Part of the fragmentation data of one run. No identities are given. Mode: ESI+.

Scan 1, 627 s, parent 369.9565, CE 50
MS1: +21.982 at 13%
<mz>69.056 122.324 61.743 72.188 157.292 270.161 60.517 132.878 238.598 50.152 84.844 84.787</mz>
<int>1.000 0.999 0.972 0.951 0.942 0.918 0.910 0.910 0.907 0.905 0.871 0.827</int>

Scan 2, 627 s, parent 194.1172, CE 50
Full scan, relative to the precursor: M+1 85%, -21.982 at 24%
<mz>135.044 194.118 58.065 107.049</mz>
<int>1.000 0.766 0.326 0.175</int>

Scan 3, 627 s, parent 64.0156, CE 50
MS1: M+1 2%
<mz>55.180 44.568</mz>
<int>1.000 0.820</int>

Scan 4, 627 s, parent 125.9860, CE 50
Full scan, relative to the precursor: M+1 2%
<mz>41.544 54.305 69.330 108.044 121.052 48.877 108.453</mz>
<int>1.000 0.978 0.966 0.958 0.935 0.884 0.880</int>

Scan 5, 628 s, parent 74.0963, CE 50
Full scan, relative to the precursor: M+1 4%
<mz>74.096 46.065</mz>
<int>1.000 0.107</int>

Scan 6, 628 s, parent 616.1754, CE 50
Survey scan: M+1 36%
<mz>498.151 616.181 557.164 497.141 604.253 483.122 456.100 246.032 578.775</mz>
<int>1.000 1.000 0.725 0.703 0.176 0.166 0.164 0.151 0.148</int>

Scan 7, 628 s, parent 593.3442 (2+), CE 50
<mz>370.484 683.056 442.546 199.077</mz>
<int>1.000 0.912 0.854 0.836</int>

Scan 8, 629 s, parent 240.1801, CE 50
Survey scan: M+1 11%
<mz>144.039 70.903 155.479 66.302</mz>
<int>1.000 0.933 0.902 0.880</int>

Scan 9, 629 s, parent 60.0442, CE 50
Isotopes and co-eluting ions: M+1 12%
<mz>60.044 43.018 42.034 52.026</mz>
<int>1.000 0.381 0.025 0.013</int>

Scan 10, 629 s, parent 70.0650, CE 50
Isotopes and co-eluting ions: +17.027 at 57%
<mz>70.065 65.319</mz>
<int>1.000 0.155</int>

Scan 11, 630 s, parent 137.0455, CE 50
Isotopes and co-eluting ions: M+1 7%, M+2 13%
<mz>137.046 76.913</mz>
<int>1.000 0.094</int>

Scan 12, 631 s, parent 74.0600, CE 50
<mz>46.065 74.060</mz>
<int>1.000 0.074</int>

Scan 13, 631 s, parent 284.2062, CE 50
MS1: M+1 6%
<mz>126.452 70.154 94.626 50.521</mz>
<int>1.000 0.939 0.938 0.885</int>

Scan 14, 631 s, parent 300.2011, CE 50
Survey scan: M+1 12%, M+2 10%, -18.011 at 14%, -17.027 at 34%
<mz>54.066 189.976 93.124 62.996 230.741</mz>
<int>1.000 0.981 0.950 0.945 0.895</int>

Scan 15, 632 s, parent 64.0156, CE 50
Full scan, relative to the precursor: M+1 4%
<mz>47.840</mz>
<int>1.000</int>

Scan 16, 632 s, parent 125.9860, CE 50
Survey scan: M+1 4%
<mz>58.451 106.107 68.729 53.976 73.857</mz>
<int>1.000 0.917 0.885 0.872 0.860</int>

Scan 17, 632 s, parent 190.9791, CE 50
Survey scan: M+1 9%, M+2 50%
<mz>105.963 121.069</mz>
<int>1.000 0.572</int>

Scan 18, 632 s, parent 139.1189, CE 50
<mz>92.110 111.092 121.040 110.084 98.096</mz>
<int>1.000 0.735 0.454 0.385 0.358</int>

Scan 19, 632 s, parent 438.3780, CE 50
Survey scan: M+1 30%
<mz>191.878 115.532</mz>
<int>1.000 0.925</int>

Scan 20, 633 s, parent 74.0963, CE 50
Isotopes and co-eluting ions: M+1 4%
<mz>74.096 46.065</mz>
<int>1.000 0.101</int>

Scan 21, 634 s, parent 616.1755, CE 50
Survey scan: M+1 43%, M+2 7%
<mz>616.173 498.149 557.165 497.143 483.126 547.490 602.317 151.020 195.797</mz>
<int>1.000 0.590 0.575 0.409 0.235 0.149 0.145 0.126 0.114</int>

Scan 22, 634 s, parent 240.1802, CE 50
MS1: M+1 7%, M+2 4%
<mz>54.064 101.925 76.058 194.815 233.005 227.749 81.950 208.249 217.206 108.068 98.956 124.098 144.946 90.122</mz>
<int>1.000 0.989 0.908 0.896 0.891 0.885 0.871 0.855 0.823 0.819 0.806 0.745 0.742 0.705</int>

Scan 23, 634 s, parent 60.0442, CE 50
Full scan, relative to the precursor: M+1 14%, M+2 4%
<mz>60.044 43.018 42.034</mz>
<int>1.000 0.354 0.025</int>

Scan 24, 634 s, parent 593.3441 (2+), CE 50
<mz>460.297 273.285</mz>
<int>1.000 0.913</int>

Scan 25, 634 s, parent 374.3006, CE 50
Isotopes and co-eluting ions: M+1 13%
<mz>142.211 165.729 94.685 70.354</mz>
<int>1.000 0.996 0.950 0.917</int>

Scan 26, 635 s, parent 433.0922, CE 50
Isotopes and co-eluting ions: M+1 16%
<mz>365.103 56.021 54.827 148.488 52.477 55.860</mz>
<int>1.000 0.768 0.509 0.500 0.497 0.477</int>

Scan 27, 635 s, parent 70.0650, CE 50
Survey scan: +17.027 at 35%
<mz>70.065</mz>
<int>1.000</int>

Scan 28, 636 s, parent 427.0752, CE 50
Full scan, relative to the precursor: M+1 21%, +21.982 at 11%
<mz>98.976 391.654 169.094 277.274</mz>
<int>1.000 0.425 0.394 0.390</int>

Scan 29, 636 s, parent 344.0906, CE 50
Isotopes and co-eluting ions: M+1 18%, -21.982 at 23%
<mz>344.090 97.884 110.700 119.804 275.773 67.396</mz>
<int>1.000 0.563 0.505 0.447 0.412 0.383</int>

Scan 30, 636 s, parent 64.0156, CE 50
<mz>46.000 43.300</mz>
<int>1.000 0.919</int>

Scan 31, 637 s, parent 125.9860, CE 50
<mz>108.045 100.957 84.960 120.859 88.016</mz>
<int>1.000 0.451 0.432 0.415 0.383</int>

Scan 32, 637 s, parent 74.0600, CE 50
<mz>46.065 74.060</mz>
<int>1.000 0.062</int>

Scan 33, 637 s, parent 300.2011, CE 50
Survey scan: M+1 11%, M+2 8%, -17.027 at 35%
<mz>87.853 70.034 90.839 56.897</mz>
<int>1.000 0.957 0.871 0.746</int>

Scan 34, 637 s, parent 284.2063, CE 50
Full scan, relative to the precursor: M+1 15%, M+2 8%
<mz>148.943 227.965 72.008 213.074</mz>
<int>1.000 0.990 0.954 0.949</int>

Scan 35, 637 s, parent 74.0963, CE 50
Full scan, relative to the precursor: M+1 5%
<mz>74.096 46.065</mz>
<int>1.000 0.108</int>

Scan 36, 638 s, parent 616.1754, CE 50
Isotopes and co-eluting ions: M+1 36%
<mz>616.174 498.151 557.162 497.142 482.122 530.192 155.940 190.858 196.159</mz>
<int>1.000 0.818 0.678 0.413 0.194 0.135 0.122 0.113 0.107</int>

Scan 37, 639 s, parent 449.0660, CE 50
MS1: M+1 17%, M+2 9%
<mz>133.761 415.470 108.386 62.595 344.909 146.257</mz>
<int>1.000 0.888 0.871 0.854 0.836 0.816</int>

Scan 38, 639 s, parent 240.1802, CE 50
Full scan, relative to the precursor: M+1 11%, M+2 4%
<mz>66.711 65.311 92.558 88.517 54.450 123.417 73.613</mz>
<int>1.000 0.822 0.799 0.778 0.759 0.759 0.702</int>

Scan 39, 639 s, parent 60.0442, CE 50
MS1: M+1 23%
<mz>60.044 43.018 42.034</mz>
<int>1.000 0.340 0.029</int>

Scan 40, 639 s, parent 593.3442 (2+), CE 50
<mz>922.495 227.683 733.711 990.996</mz>
<int>1.000 0.946 0.881 0.873</int>

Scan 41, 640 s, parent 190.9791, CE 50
<mz>99.942 91.317 71.658 79.457 126.863 139.317 155.226</mz>
<int>1.000 0.955 0.823 0.814 0.803 0.760 0.743</int>

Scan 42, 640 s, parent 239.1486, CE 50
<mz>131.118 89.060 70.065 88.076 126.834 84.080</mz>
<int>1.000 0.981 0.707 0.399 0.348 0.346</int>

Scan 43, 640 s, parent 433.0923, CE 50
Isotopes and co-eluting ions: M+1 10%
<mz>365.106 177.617 95.232 200.222 333.523 84.457</mz>
<int>1.000 0.815 0.789 0.756 0.643 0.638</int>

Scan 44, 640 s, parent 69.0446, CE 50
<mz>69.045 42.998 40.247</mz>
<int>1.000 0.143 0.139</int>

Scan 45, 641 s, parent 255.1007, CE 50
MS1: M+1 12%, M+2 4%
<mz>207.079 157.134 255.102 127.123</mz>
<int>1.000 0.916 0.658 0.355</int>

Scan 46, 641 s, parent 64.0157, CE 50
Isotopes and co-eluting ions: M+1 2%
<mz>44.699 60.596</mz>
<int>1.000 0.832</int>

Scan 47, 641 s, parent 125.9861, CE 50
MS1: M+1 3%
<mz>108.044</mz>
<int>1.000</int>

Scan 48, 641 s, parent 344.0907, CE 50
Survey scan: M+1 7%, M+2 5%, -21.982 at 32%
<mz>344.091 341.413 57.930 197.040</mz>
<int>1.000 0.551 0.490 0.483</int>

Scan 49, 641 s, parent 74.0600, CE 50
<mz>46.065 74.060</mz>
<int>1.000 0.071</int>

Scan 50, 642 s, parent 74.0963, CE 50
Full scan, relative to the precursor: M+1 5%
<mz>74.096 46.065</mz>
<int>1.000 0.110</int>

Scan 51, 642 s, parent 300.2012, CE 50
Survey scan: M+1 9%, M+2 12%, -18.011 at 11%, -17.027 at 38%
<mz>86.306 76.942 52.259 55.623 78.048</mz>
<int>1.000 0.937 0.887 0.861 0.787</int>

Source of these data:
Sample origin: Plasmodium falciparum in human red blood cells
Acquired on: Thermo Orbitrap Exploris 240
Strain: PfD7-GFP
Material: red blood cells
Time: 12 h
Treatment: vehicle (DMSO)
Health: infected
Sample: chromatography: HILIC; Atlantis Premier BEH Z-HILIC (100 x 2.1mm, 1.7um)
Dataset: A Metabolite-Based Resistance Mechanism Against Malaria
